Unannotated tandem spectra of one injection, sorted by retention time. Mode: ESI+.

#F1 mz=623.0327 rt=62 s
mz	621.1877	620.8608	569.8103	551.7211	540.0050	496.9993	477.9878	468.8358	436.8406	403.1614	396.0329	363.9408	351.9667	331.9612	329.9578	309.9353	230.0702	210.9273
Abundance	435	417	426	417	1000	496	400	435	591	556	478	496	391	687	452	539	652	435

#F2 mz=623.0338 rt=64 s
mz	623.0384	558.0450	478.0072	456.0636	456.0126	447.7349	444.1254	440.7508	415.1028	413.9775	386.9909	339.9256	336.9160	328.8828	289.9470	169.0988	115.0912	102.0049
Abundance	1000	375	800	533	408	425	417	433	400	458	467	550	458	392	450	483	583	659

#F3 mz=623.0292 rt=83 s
mz	623.0257	558.0249	540.0061	538.8126	533.9879	528.8145	527.7864	478.0612	461.6668	371.9734	351.9666	331.9647	300.9171	290.9258	266.9876	248.9174	219.9833	173.9904
Abundance	1000	573	813	604	656	563	490	667	552	511	698	740	667	490	479	500	563	552

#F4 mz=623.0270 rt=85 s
mz	623.0250	558.0062	541.0230	540.0098	536.9319	506.6086	491.7399	484.8788	477.9947	456.9171	455.9955	413.9614	381.2599	376.2502	286.9289	242.9790	227.8595	100.1165
Abundance	1000	585	615	754	554	600	1000	785	708	739	862	754	677	862	739	723	523	970

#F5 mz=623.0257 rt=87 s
mz	623.0269	619.3952	563.6724	541.0149	540.0235	507.8707	489.8504	475.0713	474.9716	413.2738	396.3927	395.8745	311.0875	254.9307	227.9854	186.0407	169.8154	95.0879
Abundance	1000	388	388	380	620	388	427	403	395	403	473	380	473	504	481	365	380	465

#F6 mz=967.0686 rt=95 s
mz	926.8593	924.0449	923.1258	923.0063	922.1812	922.0087	885.9572	861.5322	827.7895	766.7343	683.7402	666.2435	593.7487	520.5236	428.8880	239.0845	216.0067	118.0851
Abundance	91	165	87	197	112	1000	104	96	108	98	104	83	104	102	114	87	130	87

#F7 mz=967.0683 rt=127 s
mz	931.7432	924.0114	923.4008	923.0222	922.0131	921.8671	811.4680	803.7232	762.6279	751.7430	734.7270	722.2210	708.6365	670.8022	614.0889	544.7723	167.0321	147.1656
Abundance	98	122	109	233	1000	159	122	109	74	103	93	125	93	143	96	125	207	96

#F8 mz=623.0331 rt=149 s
mz	623.0262	587.8301	558.0130	540.1012	480.2852	475.9825	468.8145	461.1719	439.8207	424.8223	393.9709	353.9799	349.9969	336.3836	331.8961	301.1450	275.1728	241.1082
Abundance	768	447	875	482	482	438	438	527	420	482	1000	527	661	509	500	607	571	554

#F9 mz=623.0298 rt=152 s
mz	621.2820	547.0435	517.9960	494.7376	483.1733	476.9018	471.0638	458.7807	455.9929	451.8537	432.8945	415.9870	382.8880	370.8218	353.9499	315.1574	311.9474	243.9809
Abundance	667	625	542	653	875	570	625	639	778	806	625	528	1000	694	583	847	667	611

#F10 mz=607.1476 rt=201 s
mz	454.9596	428.9859	418.2588	363.0496	330.0713	329.0689	318.0429	303.0703	302.0752	301.0738	279.0881	233.7356	226.0278	215.1222	197.0770	140.0743	128.1510	123.8629
Abundance	45	42	36	39	37	132	39	49	181	1000	69	36	72	39	39	39	35	37

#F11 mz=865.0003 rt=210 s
mz	636.0015	616.9973	615.9756	614.9836	613.9888	612.9816	598.9667	597.9735	596.9730	595.9775	594.9734	593.9779	592.9797	481.9767	463.9607	415.9941	360.9760	342.9591
Abundance	49	60	73	65	117	168	61	62	366	413	1000	48	99	42	48	43	56	44

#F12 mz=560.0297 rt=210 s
mz	363.0101	344.9988	311.0312	294.0136	293.0142	273.0296	272.0356	271.0317	196.0935	157.0179	156.0138	108.0472
Abundance	50	49	40	112	1000	72	60	232	32	43	131	58

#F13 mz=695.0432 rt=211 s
mz	599.0165	598.0183	597.0101	594.9797	581.9811	579.9943	579.0006	521.9395	434.0244	423.3362	345.8109	273.0321	272.8826	272.0341	271.0801	271.0335	156.0138	108.0543
Abundance	92	77	478	80	52	130	207	54	57	52	47	117	56	268	83	1000	92	59

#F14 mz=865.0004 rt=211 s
mz	616.9806	614.9849	612.9828	612.0513	599.8430	598.9641	597.9797	596.9753	595.9750	594.9772	593.9681	580.0053	481.9694	457.9769	383.0475	293.0193	271.0377	205.1617
Abundance	87	162	399	96	80	119	208	401	235	1000	110	94	133	140	86	96	113	80

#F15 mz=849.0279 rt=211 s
mz	637.9962	598.9962	597.0114	583.8846	579.0037	575.0801	385.0069	310.9814	309.9896	309.2010	308.9876	303.0728	301.0744	295.0200	293.0131	284.2349	271.0336	156.0167
Abundance	129	135	304	153	182	129	135	211	313	155	1000	124	155	180	386	126	333	153

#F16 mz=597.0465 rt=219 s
mz	548.0433	512.9726	495.2725	376.7978	343.0882	335.0067	301.0727	301.0228	299.1486	299.0278	288.9965	191.0684	186.0083	184.0068	148.0544	116.0340	116.0077	86.0986
Abundance	95	98	93	110	113	95	122	355	112	1000	88	112	93	725	183	92	138	98

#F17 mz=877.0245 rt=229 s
mz	676.9326	624.6410	613.9954	612.0133	593.0103	573.9272	454.0494	376.9948	325.0124	310.0022	308.9997	308.2684	308.0082	307.0730	307.0471	307.0022	285.0182	156.0117
Abundance	36	39	34	50	38	36	35	40	122	49	451	37	202	45	66	1000	78	55

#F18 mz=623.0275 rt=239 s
mz	623.0214	556.8925	545.0367	501.8281	492.0966	478.9883	477.4184	428.9125	414.4427	404.8235	398.8664	390.8938	371.9172	328.9944	300.8931	291.9541	121.0649	100.0827
Abundance	924	937	722	734	797	722	772	658	671	696	860	1000	658	709	734	658	886	696

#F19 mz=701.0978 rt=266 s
mz	698.0199	660.1006	659.0941	512.0506	504.5619	368.0291	356.0452	355.0453	353.8304	335.0652	334.0634	333.1142	333.0625	328.8325	311.0788	290.9804	182.0393	171.1289
Abundance	56	73	54	60	77	52	199	1000	57	52	121	57	377	71	70	53	62	65

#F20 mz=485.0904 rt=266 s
mz	447.8066	425.2445	386.0557	385.0491	368.0367	367.0422	349.0333	330.0569	317.7496	311.0800	245.1063	225.9135	218.0186	189.0927	173.0771	156.0775	156.0129	108.0520
Abundance	72	72	137	278	99	88	138	135	78	1000	184	70	104	73	81	235	168	73

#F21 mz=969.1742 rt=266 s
mz	702.7596	681.0763	672.0748	663.0927	661.1038	660.0974	659.1874	659.0991	613.0897	385.0472	355.0452	335.0579	333.7094	333.0594	313.1001	311.1440	311.0831	277.2111
Abundance	77	86	85	85	182	223	70	1000	89	88	200	77	71	259	85	74	274	74

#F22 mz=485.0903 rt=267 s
mz	465.0262	443.6686	442.9989	403.0603	387.0434	385.1124	385.0496	383.0103	349.0308	313.0755	312.0908	311.0797	245.1015	218.0217	173.0820	166.1086	156.0759	156.0138
Abundance	184	155	123	152	126	117	585	123	148	157	141	1000	141	121	119	150	168	119

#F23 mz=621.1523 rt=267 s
mz	333.0648	312.0844	311.0813	309.1626	245.1100	233.1196	223.1316	156.0793	156.0146	155.0684	108.0496	102.0732
Abundance	36	174	1000	55	50	33	30	63	73	34	42	38

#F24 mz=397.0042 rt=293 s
mz	305.9587	269.0085	267.9984	257.0362	220.0688	220.0281	206.0324	204.9254	204.0328	192.0331	174.1111	170.0694	169.0652	168.0580	164.9347	136.9329	102.9888	95.0957
Abundance	181	138	181	145	136	762	218	138	1000	222	160	136	179	136	168	209	156	134

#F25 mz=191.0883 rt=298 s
mz	189.1063	189.0698	187.0536	166.0789	165.0708	164.0680	163.0613	152.0701	150.1076	150.0540	139.0672	128.0681	115.0550	107.0875	107.0537	102.9849	92.9085	91.0044
Abundance	78	1000	83	76	517	79	69	116	179	124	105	98	112	100	84	55	64	100

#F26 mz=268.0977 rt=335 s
mz	268.0971	240.1090	240.0721	213.1150	212.1108	196.1185	185.1168	184.1149	183.1081	180.0847	179.1409	167.0721	156.0830	154.9435	145.0680	136.9375	130.0687	77.0437
Abundance	253	104	86	171	432	172	177	1000	99	82	81	82	214	108	104	84	89	113

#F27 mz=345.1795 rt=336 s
mz	287.1106	286.1073	269.1001	268.0980	251.0357	246.1186	240.0999	212.1415	212.1109	210.0506	192.0533	153.0687	140.0698	137.0981	134.1306	125.0981	113.0383	83.0969
Abundance	58	169	249	1000	50	50	45	46	92	47	46	49	52	54	47	54	48	45

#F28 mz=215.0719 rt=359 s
mz	213.1169	212.1091	204.0671	200.1055	189.8232	184.1144	183.8136	167.8089	157.0912	154.9361	151.0466	148.9191	101.9507	95.1015	86.0655	85.0012	82.9883	47.0139
Abundance	229	849	126	142	112	1000	117	167	124	119	128	158	229	126	158	138	122	156

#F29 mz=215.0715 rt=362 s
mz	213.1149	212.1085	201.0963	197.1135	190.0367	188.0988	185.1178	184.1100	182.0525	177.8502	155.0696	151.0368	147.0715	124.9648	117.9231	116.0163	109.0711	85.0029
Abundance	377	1000	165	178	173	163	460	374	163	155	145	142	181	183	173	148	234	153

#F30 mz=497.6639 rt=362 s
mz	468.0674	416.0995	370.0746	345.0866	343.0961	342.1007	341.1000	338.1356	336.1207	332.0625	330.0732	328.0853	313.0682	286.1050	273.0861	269.1016	268.0999	125.0848
Abundance	202	148	138	107	467	312	1000	112	166	105	104	183	109	119	104	241	205	112

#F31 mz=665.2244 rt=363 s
mz	622.0157	476.8669	470.0676	399.1324	390.1120	371.0093	355.0838	354.0980	353.0947	352.0942	338.1223	337.1219	336.1184	309.1379	284.8886	230.1426	229.0403	102.0771
Abundance	83	72	72	77	68	74	71	198	285	1000	84	152	358	84	71	108	74	105

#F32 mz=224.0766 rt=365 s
mz	212.1015	207.0280	194.1166	188.7920	185.1121	184.1103	170.9702	167.0758	152.1234	151.0441	131.9959	108.0543	101.9547	100.1225	98.9960	97.9939	93.0809	78.0466
Abundance	1000	861	426	557	974	783	452	469	591	383	574	530	574	661	513	426	557	591

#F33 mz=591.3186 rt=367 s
mz	380.8872	339.2733	337.1603	337.1227	336.1217	334.1013	327.9388	304.9893	304.9511	279.1971	278.2411	278.1895	268.0931	235.1268	233.1314	205.1047	175.1066	105.0790
Abundance	138	169	150	576	1000	141	138	186	145	138	148	926	293	141	200	138	138	136

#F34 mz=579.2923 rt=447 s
mz	319.1488	302.1436	301.2058	301.1408	273.1682	245.0767	229.9556	207.0729
Abundance	32	276	122	1000	40	45	31	30

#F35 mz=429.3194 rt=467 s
mz	429.3194	408.3629	366.9087	355.2413	355.2114	325.3263	325.1229	324.3327	286.2055	282.1843	249.2125	232.0585	224.9315	197.1220	195.0206	160.9613	118.0937	50.8943
Abundance	1000	84	94	87	84	189	97	171	90	84	90	106	82	77	78	97	90	80

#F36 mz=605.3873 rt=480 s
mz	603.5099	373.3411	361.2536	347.2596	337.1096	335.2362	327.2263	278.2039	263.1616	208.1278	207.1052	181.0911	178.1334	177.1320	163.0842	142.9500	135.0831	121.0650
Abundance	368	356	546	351	419	333	356	489	448	448	604	425	667	1000	345	339	351	345

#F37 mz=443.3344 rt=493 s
mz	443.3321	441.3771	369.7242	346.1772	241.9887	237.8844	229.1548	181.0777	176.9951	164.9273	160.0473	158.9202	157.0837	137.1098	126.0717	123.1296	105.0343	98.9882
Abundance	1000	96	112	96	127	127	117	127	96	94	137	98	127	151	94	131	112	108

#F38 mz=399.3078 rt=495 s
mz	399.3075	397.2883	384.3327	344.2088	324.1132	313.2339	311.2950	298.2065	265.2531	205.1163	197.1361	187.0754	186.9259	184.0742	183.0330	173.1108	163.1452	95.0900
Abundance	1000	93	110	108	102	96	114	172	93	104	122	149	118	143	152	116	104	154

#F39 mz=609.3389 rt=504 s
mz	609.3389	476.2073	420.9917	358.0679	355.0711	349.1085	331.1431	311.2607	300.9069	287.1646	285.0354	285.0088	281.0558	267.1469	244.8976	222.0806	167.0598	164.9288
Abundance	1000	99	88	120	192	116	99	143	89	88	88	88	118	92	88	106	111	143

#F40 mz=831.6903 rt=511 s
mz	689.6359	594.7476	578.1979	577.5219	465.2838	437.2154	392.3041	387.1908	370.8491	355.1069	351.2591	346.2292	325.2165	316.1396	311.1969	308.3002	184.0755	164.9350
Abundance	149	94	107	132	109	116	121	94	98	101	107	94	96	123	127	92	1000	101

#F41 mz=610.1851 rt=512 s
mz	415.0405	357.1328	356.0710	355.0649	319.2685	311.2428	305.2472	299.0616	287.0205	285.0099	281.0525	267.0041	240.1049	239.0967	221.0925	166.9477	164.9315	137.1357
Abundance	211	204	447	1000	214	272	220	288	214	457	303	348	214	332	403	214	246	204

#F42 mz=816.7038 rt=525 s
mz	652.1481	648.4780	516.2471	405.3082	399.2084	378.9119	336.1141	269.1393	261.0709	213.0867	201.2263	186.0736	184.0745	133.9559	129.1027	124.0910	104.1116	86.1024
Abundance	80	80	76	75	117	90	87	76	82	96	87	90	1000	83	73	82	125	101

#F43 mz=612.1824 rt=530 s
mz	610.3454	609.4517	609.3398	419.0006	374.0987	357.2079	356.0730	355.0699	344.9787	334.2772	300.0573	287.0036	285.0130	281.0504	267.0037	221.0859	167.0571	143.0737
Abundance	623	125	1000	214	155	134	225	686	154	145	169	184	134	334	265	260	157	157

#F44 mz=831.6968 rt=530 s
mz	694.4804	579.3269	577.3048	543.4242	463.1812	447.2228	427.2437	405.1645	395.1482	384.7542	367.1378	341.0302	315.8113	212.0580	202.0394	184.0768	125.0006	85.0709
Abundance	91	82	80	79	86	83	129	85	92	82	85	79	97	86	128	1000	96	97

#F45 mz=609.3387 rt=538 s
mz	609.3384	592.7856	418.9879	357.2037	357.0687	355.0705	300.0664	299.0595	285.0120	262.9467	239.0976	231.1239	224.0212	221.0843	179.0612	157.0887	149.0504	69.9753
Abundance	1000	112	122	104	112	509	212	139	175	105	151	100	107	109	102	102	105	128

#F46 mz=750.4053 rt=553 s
mz	712.3818	711.3782	710.3869	709.3755	609.3159	490.9607	473.3970	473.3278	421.2860	413.1817	406.3333	403.3137	274.9357	271.1552	247.2178	186.9314	184.0724	125.0961
Abundance	237	230	309	1000	164	118	164	123	239	129	140	186	132	121	164	118	140	125

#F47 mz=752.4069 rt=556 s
mz	713.4436	712.3828	711.3796	710.3854	709.3803	391.3204	374.9447	365.1369	338.1654	302.1949	280.8805	269.0807	265.2047	248.2128	243.1157	237.1126	188.1019	145.1041
Abundance	213	218	511	342	1000	144	139	164	152	142	139	156	152	147	149	154	154	135

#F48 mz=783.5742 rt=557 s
mz	781.4349	750.9319	735.3906	695.0665	524.0674	519.4225	459.1212	417.4108	387.1593	384.7693	362.0098	303.0662	209.1069	202.9953	185.0825	184.0746	163.0056	149.0672
Abundance	138	142	125	134	123	166	117	117	134	134	125	119	119	144	117	1000	123	115

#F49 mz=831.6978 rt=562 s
mz	690.6509	689.8094	689.6441	687.2275	629.6791	573.4990	561.2218	486.7719	403.7567	356.1412	347.0210	339.2920	286.1518	281.1269	264.8518	184.0765	147.0620	146.0009
Abundance	99	91	150	117	91	105	97	94	99	97	96	89	91	89	109	1000	113	121

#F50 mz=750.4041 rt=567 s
mz	712.3858	711.3782	710.3834	709.3795	669.3197	466.2523	406.3445	343.2684	335.1120	302.8130	277.1247	215.7612	212.2427	186.0759	184.0793	176.0679	147.0811	99.1206
Abundance	281	347	534	1000	79	80	80	75	69	80	104	74	69	89	88	103	70	74

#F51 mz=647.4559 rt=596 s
mz	647.4589	645.5295	645.4655	529.3497	459.3636	443.3018	442.3004	433.3703	421.0816	404.2374	377.1028	347.2096	347.1802	324.6535	299.1234	237.1613	153.9652	148.1293
Abundance	1000	92	138	85	81	78	122	85	89	88	82	78	149	100	89	89	101	105

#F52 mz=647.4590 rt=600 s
mz	647.4620	630.5831	567.4510	554.4103	441.2948	422.2661	343.2254	319.2257	297.1779	293.2094	291.1071	203.0805	188.1211	182.0905	168.1183	147.1201	137.0658	115.0914
Abundance	1000	194	146	157	199	133	131	131	140	135	218	157	135	172	177	131	153	131

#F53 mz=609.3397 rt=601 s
mz	609.3383	607.4446	492.5473	462.3766	415.0260	368.1855	355.0616	339.2297	311.2528	301.1416	264.7321	259.1249	259.0577	239.1308	181.0911	151.1151	111.1193	82.0728
Abundance	1000	76	65	66	65	65	63	63	76	81	73	67	77	90	63	65	74	67

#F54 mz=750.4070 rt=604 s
mz	713.4619	713.3766	712.3840	711.4694	711.3815	710.3820	709.5269	709.4700	709.3807	185.1234
Abundance	31	71	185	59	453	432	37	49	1000	31

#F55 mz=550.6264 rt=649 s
mz	550.6262	548.4277	501.4333	499.5010	485.3904	464.5323	442.1573	403.3524	305.2910	298.3430	282.3124	267.1334	226.2477	197.1495	146.0894	125.0579	107.0934	103.0411
Abundance	1000	138	141	138	156	234	147	161	161	138	301	147	141	145	136	154	141	134

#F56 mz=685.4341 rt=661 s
mz	685.4344	683.3676	682.6486	581.2982	553.3329	524.4944	520.4098	517.4451	516.4315	421.2363	369.1812	359.2084	312.3229	305.0970	295.1418	259.1214	135.0044	82.9483
Abundance	1000	112	108	99	91	93	105	104	91	96	96	102	99	94	99	91	108	94

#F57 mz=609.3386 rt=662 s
mz	609.3375	607.6940	520.5906	443.2383	385.2341	355.3395	322.1591	311.1201	301.1146	296.3275	283.3196	282.3191	273.1066	254.2908	139.0839	125.1318	123.0461	104.1117
Abundance	1000	121	234	111	126	119	109	119	108	117	121	252	119	128	128	130	119	141

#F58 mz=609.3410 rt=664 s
mz	609.3386	487.3394	477.3943	352.3860	351.2153	345.1916	330.7359	310.6790	296.3260	283.3203	282.3143	272.9690	233.0840	221.1533	204.1104	197.0781	167.0585	123.0484
Abundance	1000	125	121	101	112	105	101	137	114	137	345	119	101	100	100	125	101	117

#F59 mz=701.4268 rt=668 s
mz	701.4275	699.5153	697.0532	681.5585	485.9341	455.1680	438.2834	437.7801	415.0661	369.1889	354.0582	335.2032	244.1640	209.0837	181.0856	169.1815	158.9678	89.0280
Abundance	1000	174	117	103	112	126	108	110	103	106	106	123	108	114	112	117	117	139

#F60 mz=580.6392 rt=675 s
mz	535.5984	516.0717	493.5476	492.5551	369.1518	341.1148	315.1794	282.3181	265.0691	255.2915	255.1302	254.2858	240.2625	231.0941	206.1229	200.0975	159.1210	125.0918
Abundance	149	144	193	137	163	142	146	667	144	226	279	1000	149	163	177	149	135	184

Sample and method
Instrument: maXis
Method: C18 reverse phase, ESI positive, maXis impact HD
Run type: pooled QC
Data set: GF vs. SPF Mouse Duodenum
Accession: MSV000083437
